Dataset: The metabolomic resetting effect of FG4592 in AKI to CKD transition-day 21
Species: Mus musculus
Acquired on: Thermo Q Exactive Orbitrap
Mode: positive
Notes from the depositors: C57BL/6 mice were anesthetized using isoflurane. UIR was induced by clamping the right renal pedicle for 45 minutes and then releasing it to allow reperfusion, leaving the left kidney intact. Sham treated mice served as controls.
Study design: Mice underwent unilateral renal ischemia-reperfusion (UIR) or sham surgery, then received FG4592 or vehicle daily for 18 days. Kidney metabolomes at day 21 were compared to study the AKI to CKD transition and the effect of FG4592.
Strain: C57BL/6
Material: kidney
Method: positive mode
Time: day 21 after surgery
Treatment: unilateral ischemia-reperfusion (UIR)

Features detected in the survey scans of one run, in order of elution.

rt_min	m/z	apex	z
12.36	121.1	4.2e5	-
12.38	116.1	2.8e6	-
12.38	171.1	2.2e6	-
12.38	181.0	1.5e6	-
12.38	136.1	9.7e5	-
12.38	196.0	8.5e5	-
12.38	339.2	6.8e5	-
12.38	127.1	6.7e5	-
12.38	112.5	3.7e5	-
12.38	163.0	3.3e5	-
12.38	602.3	2.9e5	-
12.38	623.3	2.9e5	-
12.38	480.3	2.7e5	-
12.38	153.0	2.4e5	-
12.38	287.1	2.4e5	-
12.38	467.3	2.0e5	-
12.40	450.4	3.2e6	1
12.40	472.3	2.2e6	1
12.40	137.0	2.0e6	-
12.40	391.3	8.8e5	-
12.40	90.5	7.3e5	-
12.40	146.1	5.1e5	-
12.40	121.0	4.5e5	-
12.40	99.5	4.0e5	-
12.40	140.1	3.9e5	-
12.40	128.1	3.4e5	-
12.40	133.1	2.9e5	-
12.40	167.0	2.4e5	-
12.40	263.2	2.1e5	-
12.40	139.1	2.1e5	-
12.43	131.5	3.3e6	-
12.43	341.3	3.0e6	-
12.43	116.1	2.5e6	-
12.43	219.2	1.8e6	-
12.43	137.0	1.7e6	-
12.43	166.1	1.7e6	1
12.43	526.3	1.6e6	1
12.43	199.2	6.6e5	-
12.43	546.4	6.5e5	-
12.43	339.2	6.5e5	-
12.43	126.1	5.7e5	-
12.43	143.0	5.5e5	-
12.43	107.1	5.4e5	-
12.43	538.4	4.8e5	-
12.43	240.2	4.3e5	-
12.43	317.3	3.2e5	-
12.43	146.1	2.9e5	-
12.43	520.3	2.4e5	-
12.46	128.1	8.5e5	-
12.46	254.2	6.5e5	-
12.46	140.1	5.0e5	-
12.46	224.1	4.1e5	-
12.46	300.3	4.1e5	-
12.46	331.3	3.0e5	-
12.46	282.3	2.3e5	-
12.46	130.2	2.0e5	-
12.48	280.2	3.0e6	-
12.48	236.2	1.1e6	-
12.48	111.0	7.9e5	-
12.48	200.2	6.1e5	-
12.48	255.1	5.5e5	-
12.48	273.1	5.0e5	-
12.48	338.3	3.7e5	-
12.48	350.1	3.0e5	-
12.48	119.1	2.9e5	-
12.48	460.3	2.6e5	-
12.48	482.4	2.5e5	-
12.48	188.1	2.3e5	-
12.51	763.4	3.4e6	1
12.51	807.4	3.4e6	1
12.51	302.3	1.6e6	-
12.51	101.1	1.5e6	-
12.51	114.1	1.2e6	-
12.51	526.2	1.2e6	1
12.51	343.3	1.1e6	1
12.51	345.2	1.0e6	-
12.51	200.2	9.4e5	-
12.51	309.1	8.8e5	1
12.51	111.0	8.8e5	-
12.51	487.3	8.5e5	-
12.51	88.1	7.0e5	-
12.51	323.1	6.9e5	-
12.51	570.3	4.8e5	1
12.51	813.7	4.2e5	1
12.51	138.1	4.2e5	-
12.51	388.3	3.8e5	-
12.51	110.5	3.8e5	-
12.51	525.4	3.4e5	-
12.51	172.2	2.5e5	-
12.53	155.0	2.9e6	-
12.53	116.1	2.7e6	-
12.53	137.1	1.8e6	-
12.53	156.1	1.2e6	-
12.53	400.3	1.1e6	-
12.53	136.1	1.1e6	-
12.53	128.1	1.0e6	-
12.53	150.1	5.9e5	-
12.53	112.5	4.6e5	-
12.53	92.7	4.4e5	-
12.53	335.2	4.3e5	-
